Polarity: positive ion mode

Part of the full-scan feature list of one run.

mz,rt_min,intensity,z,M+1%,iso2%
623.608,17.48,5.8e1,-,-,-
797.506,17.49,7.0e2,1,50,18
648.629,17.49,9.8e1,1,50,-
552.541,17.49,7.5e1,-,-,-
644.583,17.49,6.5e1,-,-,-
579.550,17.49,6.1e1,-,-,-
792.556,17.50,1.9e2,-,-,-
624.625,17.50,8.0e1,-,-,-
609.591,17.50,6.6e1,-,-,-
813.470,17.50,6.5e1,-,-,-
619.589,17.50,5.9e1,-,-,-
635.606,17.52,6.5e1,-,-,-
566.556,17.53,9.4e1,-,-,-
636.619,17.53,8.9e1,-,-,-
607.583,17.53,7.7e1,-,-,-
182.189,17.53,5.7e1,-,-,-
664.657,17.54,7.8e1,1,52,77
595.586,17.54,6.7e1,-,-,-
593.565,17.54,6.7e1,-,-,-
594.576,17.55,9.3e1,-,-,-
620.601,17.56,9.3e1,-,-,-
638.635,17.56,6.9e1,-,-,-
602.556,17.56,6.3e1,-,-,-
588.544,17.56,6.3e1,-,-,-
634.608,17.56,9.1e1,-,-,-
171.183,17.58,3.3e2,1,15,-
100.111,17.58,2.1e2,-,-,-
128.143,17.58,6.7e1,-,-,-
690.670,17.58,5.8e1,-,-,-
596.601,17.59,8.4e1,-,-,-
592.564,17.59,7.5e1,-,-,-
144.979,17.60,4.7e2,-,-,-
103.956,17.60,1.7e2,-,-,-
664.665,17.60,6.2e1,-,-,-
609.602,17.61,6.9e1,-,-,-
618.577,17.64,8.5e1,-,-,-
666.645,17.64,5.9e1,-,-,-
619.576,17.65,6.0e1,-,-,-
578.553,17.66,8.8e1,-,-,-
590.548,17.66,7.6e1,-,-,-
621.598,17.66,6.7e1,-,-,-
608.596,17.67,9.0e1,-,-,-
636.629,17.67,8.8e1,-,-,-
676.645,17.67,7.6e1,-,-,-
674.636,17.67,7.2e1,1,55,-
658.608,17.67,6.8e1,-,-,-
630.575,17.67,6.7e1,-,-,-
620.601,17.68,9.0e1,-,-,-
604.560,17.68,8.6e1,-,-,-
664.647,17.68,8.0e1,-,-,-
540.531,17.68,6.5e1,-,-,-
645.590,17.68,6.3e1,-,-,-
602.554,17.68,6.1e1,-,-,-
620.596,17.69,9.8e1,-,-,-
648.621,17.69,8.8e1,-,-,-
565.539,17.69,5.8e1,-,-,-
601.523,17.69,5.8e1,-,-,-
595.581,17.70,7.3e1,-,-,-
576.532,17.70,7.3e1,-,-,-
678.663,17.70,6.7e1,-,-,-
582.584,17.71,7.9e1,-,-,-
610.606,17.72,8.2e1,-,-,-
616.562,17.72,7.2e1,-,-,-
568.570,17.72,6.9e1,-,-,-
659.613,17.72,5.8e1,-,-,-
606.580,17.72,1.1e2,-,-,-
634.614,17.72,9.9e1,-,-,-
591.547,17.72,7.9e1,-,-,-
550.524,17.72,6.9e1,-,-,-
633.603,17.73,6.0e1,-,-,-
609.593,17.74,7.9e1,-,-,-
621.601,17.74,7.8e1,-,-,-
604.566,17.74,7.8e1,-,-,-
552.542,17.74,7.1e1,-,-,-
554.549,17.74,6.9e1,-,-,-
635.612,17.74,6.9e1,-,-,-
562.511,17.74,6.7e1,-,-,-
602.545,17.74,6.0e1,-,-,-
577.542,17.74,5.9e1,-,-,-
594.586,17.75,8.9e1,-,-,-
650.650,17.75,7.8e1,-,-,-
662.644,17.75,7.5e1,-,-,-
670.606,17.75,5.8e1,-,-,-
579.550,17.77,6.5e1,-,-,-
603.549,17.77,6.2e1,-,-,-
563.515,17.77,5.8e1,-,-,-
646.614,17.77,8.8e1,-,-,-
564.530,17.77,7.5e1,-,-,-
638.638,17.77,7.3e1,-,-,-
595.573,17.77,7.2e1,-,-,-
593.567,17.77,6.7e1,-,-,-
589.536,17.77,5.9e1,-,-,-
564.537,17.78,7.2e1,-,-,-
630.583,17.78,6.9e1,-,-,-
631.577,17.78,6.8e1,-,-,-
146.980,17.79,2.6e2,-,-,-
648.630,17.79,7.1e1,-,-,-
338.340,17.79,6.5e1,-,-,-
538.526,17.79,6.0e1,-,-,-
490.809,17.81,1.1e3,-,-,-
486.817,17.81,2.8e2,-,-,-
462.820,17.81,9.3e1,-,-,-
149.953,17.82,3.8e2,-,-,-
299.887,17.82,2.6e2,-,-,-
115.966,17.82,1.6e2,-,-,-
308.891,17.82,1.1e2,-,-,-
102.509,17.82,7.8e1,-,-,-
117.962,17.82,7.4e1,-,-,-
243.887,17.83,1.6e2,-,-,-
284.908,17.83,1.0e2,-,-,-
271.890,17.83,6.1e1,-,-,-
182.966,17.83,2.6e2,-,-,-
165.984,17.83,6.5e1,-,-,-
282.911,17.84,1.1e2,-,-,-
242.886,17.85,1.1e2,-,-,-
213.889,17.88,8.1e1,1,24,-
313.813,17.88,6.9e1,-,-,-
253.906,17.88,5.8e1,-,-,-
172.957,17.89,9.4e1,-,-,-
131.932,17.89,8.5e1,-,-,-
199.977,17.91,1.1e2,-,-,-
275.891,17.93,6.6e1,-,-,-
158.959,17.94,4.7e2,-,-,-
182.979,17.94,1.7e2,-,-,-
169.979,17.94,6.6e1,-,-,-
171.994,17.94,6.6e1,-,-,-
110.017,17.95,1.9e2,-,-,-
130.966,17.96,2.8e2,1,10,-
111.978,17.96,1.2e2,-,-,-
147.968,17.96,7.6e1,-,-,-
303.887,17.96,6.9e1,-,-,-
171.992,17.96,6.3e1,-,-,-
112.960,17.96,6.3e1,-,-,-
453.780,17.97,6.3e1,-,-,-
128.952,17.98,2.1e2,-,-,-
111.981,17.98,1.2e2,-,-,-
159.967,17.98,6.8e1,-,-,-
408.786,17.99,8.2e1,-,-,-
154.990,18.02,1.7e2,-,-,-
303.888,18.02,6.5e1,-,-,-
139.964,18.02,6.2e1,-,-,-
113.960,18.05,5.9e2,-,-,-
246.861,18.06,1.5e2,-,-,-
114.968,18.08,8.0e1,-,-,-
139.967,18.08,7.2e1,-,-,-
363.791,18.08,6.6e1,-,-,-
408.790,18.12,6.0e1,-,-,-
287.886,18.14,1.0e2,-,-,-
246.861,18.20,2.0e2,-,-,-
142.963,18.20,7.7e1,-,-,-
141.955,18.21,6.3e2,-,-,-
258.884,18.22,1.2e2,-,-,-
139.964,18.25,6.5e1,-,-,-
154.993,18.26,6.1e1,-,-,-
258.887,18.41,7.1e1,-,-,-
158.961,18.74,7.8e1,-,-,-
118.946,18.76,6.1e1,-,-,-
118.943,18.78,7.5e1,1,7,-
118.944,19.22,6.2e1,-,-,-
113.963,19.31,6.1e1,-,-,-
